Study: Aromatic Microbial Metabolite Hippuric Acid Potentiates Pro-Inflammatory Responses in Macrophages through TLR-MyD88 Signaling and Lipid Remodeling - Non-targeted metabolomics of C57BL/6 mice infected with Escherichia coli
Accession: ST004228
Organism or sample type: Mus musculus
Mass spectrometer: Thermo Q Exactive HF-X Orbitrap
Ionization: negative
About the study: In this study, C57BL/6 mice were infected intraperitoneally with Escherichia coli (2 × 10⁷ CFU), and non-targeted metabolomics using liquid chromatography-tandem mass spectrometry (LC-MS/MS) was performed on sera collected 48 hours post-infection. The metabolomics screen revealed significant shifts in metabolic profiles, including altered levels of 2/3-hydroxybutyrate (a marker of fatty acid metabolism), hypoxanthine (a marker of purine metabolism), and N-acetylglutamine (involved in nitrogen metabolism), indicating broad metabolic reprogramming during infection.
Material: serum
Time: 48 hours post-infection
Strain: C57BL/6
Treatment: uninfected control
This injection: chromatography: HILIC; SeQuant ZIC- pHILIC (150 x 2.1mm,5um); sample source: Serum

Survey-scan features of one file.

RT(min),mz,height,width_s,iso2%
2.71,457.237,3.7e6,51,-
2.71,405.265,3.4e6,30,-
2.71,476.279,2.5e6,31,-
2.71,488.279,2.0e6,38,-
2.71,125.055,1.9e6,8,-
2.71,452.279,1.8e6,36,-
2.71,180.019,1.7e6,38,-
2.71,257.176,1.6e6,8,-
2.71,542.326,1.4e6,50,-
2.71,131.071,1.3e6,25,-
2.71,554.311,1.3e6,32,-
2.71,490.295,1.0e6,31,-
2.71,407.221,1.0e6,34,-
2.71,514.285,9.9e5,30,-
2.71,419.257,8.6e5,27,-
2.71,484.260,8.3e5,23,-
2.71,154.087,8.3e5,31,-
2.71,309.171,7.4e5,6,-
2.71,496.282,7.0e5,29,-
2.71,213.015,7.0e5,29,-
2.71,415.198,6.8e5,16,-
2.71,283.192,6.1e5,30,-
2.71,269.176,5.3e5,17,-
2.71,365.234,5.2e5,15,-
2.71,512.279,5.0e5,25,-
2.71,196.025,5.0e5,28,-
2.71,115.921,4.6e5,8,-
2.71,377.197,4.1e5,9,-
2.71,139.083,4.0e5,31,-
2.71,133.087,3.4e5,8,-
2.71,226.190,3.4e5,31,-
2.71,349.003,3.3e5,18,-
2.71,171.066,3.2e5,48,-
2.71,185.118,3.0e5,26,-
2.71,139.085,2.7e5,54,-
2.73,464.279,3.5e6,56,-
2.73,177.023,2.9e6,4,-
2.73,201.113,2.8e6,4,-
2.73,377.270,2.0e6,26,-
2.73,468.250,1.9e6,39,-
2.73,128.084,1.6e6,7,-
2.73,255.161,1.5e6,6,-
2.73,223.171,1.3e6,25,-
2.73,147.066,1.1e6,8,-
2.73,586.364,8.3e5,50,-
2.73,277.181,6.7e5,31,-
2.73,265.181,6.5e5,6,-
2.73,425.232,6.2e5,8,-
2.73,155.108,6.2e5,34,-
2.73,249.186,6.2e5,7,-
2.73,291.125,6.0e5,17,-
2.73,197.155,5.9e5,28,-
2.73,335.223,5.7e5,12,-
2.73,311.223,5.4e5,22,-
2.73,248.080,5.1e5,25,-
2.73,347.211,5.0e5,9,-
2.73,293.176,5.0e5,32,-
2.73,521.345,4.9e5,42,-
2.73,211.171,4.9e5,19,-
2.73,146.908,4.8e5,7,-
2.73,303.128,4.8e5,4,-
2.73,462.272,4.7e5,28,-
2.73,127.050,4.6e5,9,-
2.73,113.061,4.3e5,9,-
2.73,540.332,4.3e5,26,-
2.73,273.092,4.1e5,9,-
2.73,363.218,4.0e5,21,-
2.73,185.082,4.0e5,23,-
2.73,127.040,3.4e5,19,-
2.73,102.310,3.3e5,40,-
2.73,502.295,3.2e5,31,-
2.73,190.145,2.9e5,30,-
2.74,477.739,4.5e6,4,-
2.74,85.030,4.0e6,6,-
2.74,147.056,3.6e6,3,-
2.74,337.039,2.9e6,6,-
2.74,249.088,2.7e6,4,-
2.74,167.071,2.6e6,3,-
2.74,125.024,2.5e6,3,-
2.74,253.145,2.3e6,6,-
2.74,243.160,2.0e6,3,-
2.74,277.112,2.0e6,7,-
2.74,156.046,1.9e6,4,-
2.74,127.077,1.9e6,4,-
2.74,423.002,1.7e6,3,-
2.74,423.276,1.6e6,6,-
2.74,180.034,1.5e6,3,-
2.74,227.998,1.3e6,9,-
2.74,583.314,1.3e6,4,-
2.74,101.821,1.1e6,6,-
2.74,171.056,1.0e6,3,-
2.74,113.024,9.4e5,6,-
2.74,101.822,7.8e5,6,-
2.74,128.035,7.6e5,6,-
2.74,143.035,7.4e5,7,-
2.74,239.166,6.7e5,34,-
2.74,379.250,6.5e5,6,-
2.74,285.171,5.9e5,4,-
2.74,162.023,5.6e5,8,-
2.74,218.997,5.1e5,8,-
2.74,215.093,5.0e5,9,-
2.74,265.145,4.2e5,4,-
2.74,439.274,4.1e5,18,-
2.74,221.155,4.0e5,16,-
2.74,379.141,4.0e5,7,-
2.74,250.194,3.9e5,9,-
2.74,209.155,3.6e5,10,-
2.74,504.311,3.6e5,25,-
2.74,199.098,2.9e5,22,-
2.74,131.036,2.8e5,20,-
2.74,331.192,2.3e5,27,-
2.74,145.085,2.3e5,35,-
2.76,267.124,4.5e6,4,-
2.76,221.576,3.6e6,3,-
2.76,126.069,3.2e6,4,-
2.76,241.093,2.5e6,4,-
2.76,116.051,2.4e6,3,-
2.76,130.066,1.7e6,4,-
2.76,174.056,1.6e6,4,-
2.76,345.138,1.2e6,4,-
2.76,125.061,9.7e5,6,-
2.76,287.187,8.1e5,3,-
2.76,223.134,7.3e5,4,-
2.76,161.082,6.8e5,4,-
2.76,75.014,6.6e5,9,-
2.76,195.066,6.1e5,3,-
2.76,111.020,5.7e5,4,-
2.76,381.229,5.4e5,4,-
2.76,186.114,4.9e5,6,-
2.76,157.087,4.7e5,16,-
2.76,111.009,4.5e5,6,-
2.76,508.342,2.6e5,31,-
2.78,241.083,3.9e6,6,-
2.78,321.148,3.3e6,4,-
2.78,78.959,2.1e6,36,-
2.78,175.075,1.8e6,6,-
2.78,241.181,1.6e6,7,-
2.78,351.158,9.7e5,7,-
2.78,229.120,9.3e5,8,-
2.78,275.104,6.5e5,4,-
2.78,291.626,3.6e5,19,-
2.80,175.073,4.6e6,6,-
2.80,454.093,2.1e6,6,-
2.80,237.113,1.3e6,6,-
2.80,279.996,8.6e5,6,-
2.80,132.045,7.5e5,8,-
2.80,271.192,6.9e5,9,-
2.80,212.904,5.9e5,7,-
2.80,731.337,4.3e5,9,-
2.80,261.098,4.0e5,4,-
2.80,415.082,3.2e5,7,-
2.82,75.010,3.7e6,4,-
2.82,213.002,2.4e6,7,-
2.82,188.986,1.7e6,23,-
2.82,214.085,1.4e6,7,-
2.82,79.957,1.4e6,8,-
2.82,213.000,1.1e6,9,-
2.82,113.036,9.9e5,7,-
2.82,429.177,6.0e5,7,-
2.82,138.056,4.2e5,6,-
2.82,172.062,3.6e5,9,-
2.84,528.280,1.4e6,10,-
2.84,80.965,8.6e5,8,-
2.84,212.010,8.1e5,8,-
2.84,212.020,4.8e5,7,-
2.84,319.132,4.5e5,6,-
2.84,603.314,3.1e5,9,-
2.84,193.051,3.0e5,10,-
2.84,246.906,2.6e5,10,-
2.84,339.200,2.6e5,17,-
2.86,460.260,1.4e6,22,-
2.86,103.004,9.7e5,8,-
2.86,193.062,6.1e5,7,-
2.86,404.193,5.8e5,9,-
2.86,167.046,2.6e5,11,-
2.87,110.976,1.5e6,9,-
2.87,75.014,6.3e5,10,-
2.87,199.997,4.0e5,13,-
2.87,246.154,2.7e5,7,-
2.89,78.959,1.7e6,24,-
2.89,335.135,2.8e5,11,-
2.89,220.065,2.8e5,12,-
2.89,453.283,2.4e5,17,-
2.91,263.060,1.1e6,8,-
2.91,90.019,5.8e5,9,-
2.91,243.078,4.6e5,6,-
2.91,381.179,3.4e5,11,-
2.93,378.242,3.0e6,21,-
2.93,195.033,6.6e5,7,-
2.93,129.031,3.3e5,10,-
2.95,231.078,2.5e6,8,-
2.95,124.053,5.1e5,9,-
2.95,183.068,3.5e5,12,-
2.97,186.056,1.0e6,9,-
2.97,86.025,4.1e5,12,-
2.97,114.069,4.0e5,10,-
2.97,174.077,3.2e5,12,-
2.99,82.954,7.3e5,9,-
2.99,376.226,5.7e5,19,-
2.99,195.033,5.6e5,6,-
